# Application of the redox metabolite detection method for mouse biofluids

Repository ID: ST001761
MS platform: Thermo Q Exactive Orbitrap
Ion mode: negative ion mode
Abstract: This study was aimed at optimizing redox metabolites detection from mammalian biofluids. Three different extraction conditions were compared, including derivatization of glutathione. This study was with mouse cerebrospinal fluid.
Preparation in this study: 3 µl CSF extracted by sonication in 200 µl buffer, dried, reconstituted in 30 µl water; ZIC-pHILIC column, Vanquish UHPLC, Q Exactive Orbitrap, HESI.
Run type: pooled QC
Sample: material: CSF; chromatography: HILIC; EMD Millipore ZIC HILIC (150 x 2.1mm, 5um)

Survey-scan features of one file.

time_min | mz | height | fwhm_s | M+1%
0.11 | 135.031 | 3.6e5 | 22 | -
0.13 | 135.972 | 8.9e5 | 16 | -
0.13 | 143.109 | 7.4e5 | 22 | -
0.13 | 116.929 | 5.8e5 | 7 | -
0.18 | 121.031 | 3.2e5 | 10 | 9
0.21 | 115.077 | 3.9e5 | 16 | -
0.23 | 91.022 | 8.7e5 | 10 | -
0.26 | 116.929 | 5.3e5 | 6 | -
0.33 | 227.203 | 5.5e5 | 19 | -
0.41 | 157.125 | 6.9e5 | 6 | -
0.46 | 94.984 | 2.4e6 | 6 | -
0.46 | 116.933 | 6.0e5 | 5 | -
0.46 | 311.181 | 4.1e5 | 10 | -
0.46 | 283.275 | 4.0e5 | 3 | -
0.46 | 253.227 | 4.0e5 | 3 | -
0.46 | 265.158 | 3.1e5 | 8 | -
0.48 | 94.985 | 2.3e6 | 5 | -
0.48 | 219.184 | 1.6e6 | 6 | 16
0.48 | 135.977 | 9.7e5 | 6 | -
0.48 | 143.114 | 7.7e5 | 8 | -
0.48 | 157.130 | 7.3e5 | 6 | -
0.48 | 199.179 | 5.1e5 | 6 | -
0.48 | 171.146 | 3.9e5 | 6 | -
0.48 | 121.034 | 3.6e5 | 6 | 10
0.51 | 91.026 | 9.2e5 | 6 | -
0.51 | 116.934 | 6.1e5 | 5 | -
0.51 | 325.198 | 4.9e5 | 6 | -
0.51 | 115.081 | 4.0e5 | 5 | -
0.58 | 135.972 | 9.3e5 | 8 | -
0.58 | 116.929 | 5.9e5 | 8 | -
0.61 | 115.077 | 3.7e5 | 8 | -
0.63 | 94.981 | 2.3e6 | 11 | -
0.66 | 91.023 | 8.9e5 | 11 | -
0.66 | 143.109 | 7.7e5 | 15 | -
0.68 | 135.972 | 9.2e5 | 8 | -
0.71 | 325.185 | 5.9e5 | 191 | 21
0.71 | 311.169 | 5.1e5 | 185 | -
0.73 | 116.929 | 6.0e5 | 17 | -
0.73 | 121.030 | 3.3e5 | 15 | -
0.81 | 157.124 | 7.3e5 | 54 | 12
